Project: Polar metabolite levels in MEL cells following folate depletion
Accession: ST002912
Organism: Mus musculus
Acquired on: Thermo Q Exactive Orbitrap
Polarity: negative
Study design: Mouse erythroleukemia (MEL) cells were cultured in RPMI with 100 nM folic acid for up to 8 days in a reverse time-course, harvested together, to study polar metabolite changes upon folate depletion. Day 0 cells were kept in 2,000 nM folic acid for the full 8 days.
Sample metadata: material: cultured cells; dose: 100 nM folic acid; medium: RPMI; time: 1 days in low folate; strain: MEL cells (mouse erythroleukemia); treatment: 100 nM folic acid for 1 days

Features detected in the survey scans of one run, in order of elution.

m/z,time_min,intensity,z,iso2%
797.541,1.59,1.4e5,1,-
717.478,1.59,1.2e5,-,-
417.770,1.59,1.1e5,-,-
845.540,1.59,1.0e5,-,-
580.367,1.59,1.0e5,-,-
567.359,1.59,9.2e4,2,-
566.351,1.59,9.0e4,-,-
804.489,1.59,7.8e4,-,-
581.373,1.59,7.8e4,-,-
767.495,1.59,7.5e4,-,-
732.488,1.62,5.2e5,1,11
833.524,1.62,5.1e5,-,-
909.557,1.62,5.1e5,1,-
782.505,1.62,4.8e5,1,-
760.522,1.62,4.7e5,1,77
465.306,1.62,4.6e5,1,-
449.251,1.62,4.3e5,2,-
881.527,1.62,4.2e5,1,-
462.259,1.62,4.1e5,2,-
859.542,1.62,4.0e5,1,-
784.521,1.62,4.0e5,1,-
758.505,1.62,4.0e5,1,-
857.527,1.62,3.8e5,1,-
810.538,1.62,3.7e5,1,28
911.572,1.62,3.7e5,1,20
786.537,1.62,3.5e5,1,57
763.520,1.62,3.0e5,-,-
423.754,1.62,2.1e5,2,-
390.747,1.62,1.7e5,2,-
379.755,1.62,1.7e5,-,-
365.739,1.62,1.5e5,-,-
743.492,1.62,1.5e5,1,-
391.755,1.62,1.4e5,-,-
378.747,1.62,1.4e5,2,-
856.517,1.62,1.2e5,-,-
473.284,1.62,1.1e5,-,-
855.511,1.62,1.0e5,-,-
780.489,1.62,1.0e5,-,-
435.235,1.62,9.1e4,-,-
901.552,1.62,7.0e4,-,-
83.061,1.62,6.8e4,-,-
593.374,1.62,6.7e4,-,-
831.508,1.62,6.2e4,-,-
674.490,1.62,5.4e4,-,-
691.462,1.62,5.0e4,-,-
83.059,1.62,4.8e4,-,-
945.363,1.64,3.0e5,1,-
736.498,1.64,2.7e5,1,-
534.491,1.64,2.1e5,1,-
645.454,1.64,1.3e5,1,-
381.233,1.64,1.0e5,-,-
522.491,1.64,6.1e4,-,-
756.490,1.64,6.0e4,-,-
826.567,1.64,5.5e4,-,-
273.630,1.64,5.0e4,-,-
313.080,1.66,4.8e5,1,15
738.514,1.66,4.6e5,1,-
367.360,1.66,3.3e5,1,-
804.583,1.66,3.1e5,1,-
868.578,1.66,2.9e5,1,-
339.328,1.66,2.7e5,1,-
866.563,1.66,2.2e5,1,-
722.519,1.66,2.0e5,1,-
311.297,1.66,1.7e5,-,-
892.578,1.66,1.6e5,1,-
832.577,1.66,1.5e5,1,-
714.514,1.66,1.4e5,1,-
894.593,1.66,1.4e5,1,-
337.313,1.66,1.4e5,-,-
671.469,1.66,1.4e5,1,-
804.546,1.66,1.3e5,1,-
393.376,1.66,9.7e4,-,-
699.501,1.66,9.5e4,1,-
802.568,1.66,9.3e4,-,-
508.475,1.66,8.3e4,-,-
337.207,1.66,8.1e4,-,-
297.048,1.66,7.9e4,-,-
425.259,1.66,7.7e4,-,-
363.329,1.66,7.6e4,-,-
814.530,1.66,7.5e4,-,-
562.524,1.66,6.8e4,-,-
854.600,1.66,6.6e4,-,-
741.532,1.66,6.4e4,-,-
555.276,1.66,6.4e4,-,-
166.041,1.66,6.2e4,-,-
90.952,1.66,5.4e4,-,-
852.585,1.66,5.2e4,-,-
421.228,1.66,5.0e4,-,-
874.625,1.66,4.9e4,-,-
806.598,1.69,5.2e5,1,12
536.506,1.69,4.9e5,1,-
766.532,1.69,4.6e5,1,-
778.568,1.69,4.3e5,1,-
842.564,1.69,3.0e5,1,-
816.546,1.69,2.9e5,1,-
806.562,1.69,2.2e5,1,-
309.281,1.69,2.0e5,-,-
832.613,1.69,1.8e5,1,-
840.549,1.69,1.7e5,1,-
353.202,1.69,1.5e5,-,-
